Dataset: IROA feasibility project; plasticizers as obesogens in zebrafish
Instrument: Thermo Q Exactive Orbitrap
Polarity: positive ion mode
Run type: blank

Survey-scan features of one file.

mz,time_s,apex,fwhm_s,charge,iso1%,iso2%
357.261,811,2.2e5,3,1,20,-
279.159,813,4.7e5,3,1,17,3
149.023,813,4.0e5,3,1,9,-
167.034,813,3.0e5,2,1,7,-
225.148,814,3.3e5,3,1,14,-
308.279,815,6.3e5,3,1,17,2
313.233,815,5.0e5,3,1,18,2
291.252,815,5.0e5,3,1,17,-
337.103,815,2.8e5,3,1,19,3
228.269,815,1.9e5,8,1,17,-
199.169,816,1.7e5,3,1,14,-
399.248,817,3.8e6,3,1,21,3
421.231,817,1.6e6,3,1,19,3
444.307,817,1.6e5,3,1,24,4
302.304,819,2.5e6,3,1,20,2
324.286,819,2.8e5,3,1,19,2
269.209,820,5.1e5,3,1,15,1
247.226,820,3.5e5,3,1,15,-
81.521,820,3.3e5,10,-,-,-
258.279,823,2.3e5,3,1,19,-
279.101,828,7.4e5,2,1,19,2
347.125,828,4.3e5,3,1,22,4
251.069,828,2.3e5,2,1,18,-
204.138,831,5.3e5,3,1,14,-
214.253,832,4.5e5,3,1,16,-
411.094,834,1.3e6,3,1,34,21
371.101,834,7.4e5,3,1,32,21
389.110,834,4.8e5,3,1,37,22
297.081,834,1.9e5,3,1,26,15
223.063,834,1.5e5,3,-,-,-
209.154,835,4.6e5,3,1,15,-
81.521,837,2.4e5,2,-,-,-
81.521,838,2.1e5,1,-,-,-
81.521,839,2.3e5,4,-,-,-
325.144,840,1.4e5,3,1,24,-
81.521,843,2.0e5,4,-,-,-
209.154,845,1.7e5,3,1,14,-
81.520,847,1.9e5,2,-,-,-
249.184,848,4.0e5,3,1,18,-
366.320,849,2.3e5,3,1,18,-
283.224,849,1.7e5,3,1,16,-
363.220,850,2.5e5,3,1,19,-
81.520,851,1.8e5,3,-,-,-
294.205,852,5.4e6,3,1,19,2
221.117,852,3.2e6,3,1,14,1
277.178,852,1.2e6,3,1,19,2
299.161,852,1.1e6,3,1,18,2
322.236,852,6.2e5,3,1,21,3
203.107,852,5.3e5,3,1,16,-
308.220,852,3.8e5,3,1,22,3
161.096,852,2.7e5,3,1,12,-
315.135,852,2.0e5,3,1,18,7
81.521,852,1.9e5,2,-,-,-
305.267,853,1.7e5,3,1,22,-
235.168,853,2.1e6,3,1,17,2
322.293,853,2.8e5,3,1,19,-
327.250,853,1.7e5,3,1,17,-
88.076,855,1.4e5,6,-,-,-
81.520,855,1.7e5,2,-,-,-
81.520,857,1.5e5,1,-,-,-
219.174,858,7.8e5,3,1,16,2
81.521,858,1.5e5,6,-,-,-
283.224,859,2.6e5,3,1,17,-
261.241,859,2.5e5,3,1,16,-
269.246,861,2.3e5,3,1,18,-
283.262,868,2.5e5,3,1,22,-
370.295,871,1.6e5,4,1,20,-
277.179,872,7.5e5,3,1,18,2
262.143,872,2.9e5,3,1,17,-
203.107,872,1.8e5,2,1,13,-
88.076,872,1.4e5,36,-,-,-
365.135,874,4.2e5,7,1,21,4
283.262,875,2.0e5,3,1,20,-
163.075,876,6.2e5,7,1,10,-
343.153,876,3.1e5,7,1,24,4
360.180,876,1.8e5,3,1,21,-
526.430,878,1.9e5,6,1,28,-
482.405,882,2.8e5,6,1,28,6
313.144,883,7.2e5,3,1,21,3
335.124,883,2.7e5,3,1,24,3
279.158,884,4.6e6,3,1,17,2
149.023,884,2.3e6,3,1,8,1
205.086,884,1.4e6,3,1,14,1
301.141,884,1.2e6,3,1,17,2
275.258,884,1.9e5,3,1,19,-
297.239,884,1.4e5,3,1,19,-
380.335,885,2.0e5,3,1,23,-
438.379,887,4.1e5,7,1,26,5
228.232,888,1.8e5,3,1,19,-
223.063,889,3.4e5,3,-,-,-
445.120,889,8.4e5,3,1,42,28
463.130,889,7.0e5,3,1,41,28
485.110,889,5.6e5,3,1,40,27
480.157,889,4.1e5,2,1,44,30
371.100,889,2.8e5,3,1,31,23
190.071,889,2.7e5,3,-,-,-
167.055,889,2.5e5,3,-,-,-
297.081,889,2.3e5,3,1,28,15
149.045,889,1.7e5,3,-,-,-
336.309,890,2.5e5,3,1,22,-
319.283,890,1.5e5,3,1,21,-
394.353,892,5.9e5,6,1,23,4
377.324,892,1.9e5,7,1,24,-
399.308,892,1.5e5,7,1,27,-
275.258,897,2.2e5,3,1,16,-
297.239,897,1.5e5,3,1,18,-
333.299,897,2.5e5,6,1,21,4
350.325,898,5.2e5,7,1,21,3
355.280,898,2.1e5,7,1,21,2
758.566,899,1.6e5,166,-,-,-
88.076,902,1.4e5,10,-,-,-
199.169,903,2.7e5,3,1,13,-
111.117,903,1.5e5,3,1,8,-
784.582,904,1.4e5,182,-,-,-
349.201,907,2.0e5,3,1,23,3
371.182,908,1.6e5,3,1,22,-
300.290,911,1.6e5,3,1,23,-
443.238,912,1.4e5,3,1,25,-
125.096,912,2.7e5,3,1,9,-
407.278,916,3.6e5,3,1,28,5
429.261,916,1.8e5,3,1,25,-
88.076,924,1.4e5,6,-,-,-
119.086,926,2.2e5,3,1,10,-
221.153,927,1.8e5,3,1,13,-
330.335,927,6.9e5,6,-,-,-
331.339,928,1.5e5,6,-,-,-
559.132,940,2.1e5,3,1,55,35
223.063,940,1.7e5,3,-,-,-
554.174,941,1.0e6,3,1,47,32
371.100,941,8.3e5,3,1,32,20
85.076,943,1.4e5,1,-,-,-
256.299,945,1.8e5,6,1,19,-
242.284,945,1.0e8,8,1,18,1
452.240,945,2.7e5,87,-,-,-
71.085,946,1.5e5,3,1,7,-
434.230,947,1.6e7,112,1,29,-
242.384,949,3.0e5,3,-,-,-
85.076,949,1.8e5,1,-,-,-
436.230,949,9.0e5,111,-,-,-
127.112,949,2.2e5,3,1,10,-
74.060,950,1.9e5,2,-,-,-
437.231,952,1.6e5,110,-,-,-
315.251,962,9.0e5,3,1,19,3
332.279,962,2.8e5,3,1,20,4
337.235,962,3.1e5,3,1,18,4
331.282,965,5.1e5,4,-,-,-
313.273,965,1.6e5,4,1,22,-
256.263,965,2.2e5,3,1,17,-
127.112,969,2.3e5,3,1,10,-
282.279,970,1.4e5,4,1,18,-
445.334,981,1.9e5,24,-,-,-
462.360,981,2.6e5,23,1,27,8
467.317,982,3.3e5,22,-,-,-
88.076,986,1.4e5,9,-,-,-
85.076,987,1.4e5,1,-,-,-
88.076,992,1.4e5,5,-,-,-
88.076,997,1.4e5,2,-,-,-
414.270,998,3.1e5,6,1,17,-
391.284,998,4.6e6,6,1,25,4
149.023,998,8.8e5,6,1,9,-
279.158,998,1.9e5,6,1,17,-
413.264,999,1.3e6,6,-,-,-
633.150,1001,2.3e5,3,1,57,44
371.100,1001,2.0e5,3,1,32,19
223.063,1001,1.4e5,3,-,-,-
628.195,1002,6.9e5,3,1,56,44
369.350,1005,1.8e5,115,-,-,-
758.219,1007,1.4e5,52,-,-,-
143.081,1013,3.6e5,144,-,-,-
88.076,1013,2.0e5,23,-,-,-
171.149,1013,3.5e5,647,1,11,-
248.169,1013,1.4e5,79,1,7,-
111.066,1013,1.5e5,22,1,5,-
146.980,1016,2.1e5,39,-,-,-
165.113,1018,2.4e5,73,-,-,-
102.074,1018,2.6e5,30,-,-,-
338.342,1019,5.8e5,5,1,26,3
101.071,1020,5.0e6,69,-,-,-
247.166,1020,1.1e6,99,-,-,-
144.982,1020,4.9e5,34,-,-,-
85.076,1021,4.3e6,1,-,-,-
110.071,1021,1.1e6,1,1,5,-
87.055,1021,5.4e5,1,-,-,-
111.092,1021,5.3e5,1,-,-,-
126.102,1021,4.2e5,1,-,-,-
112.087,1021,2.2e5,1,-,-,-
128.082,1021,1.6e5,1,-,-,-
98.071,1021,9.1e5,4,-,-,-
136.086,1021,5.5e5,3,1,7,-
97.076,1021,4.8e5,5,-,-,-
100.039,1021,4.3e5,8,-,-,-
117.066,1021,2.8e5,2,-,-,-
113.071,1021,1.7e7,2,1,5,-
140.081,1021,5.0e6,3,1,6,-
160.074,1021,3.1e5,3,-,-,-
123.055,1022,5.5e5,3,1,7,-
135.067,1022,1.4e5,4,1,8,19
124.087,1022,5.7e6,4,1,6,-
124.063,1022,9.3e5,3,-,-,-
74.060,1022,3.6e5,31,-,-,-
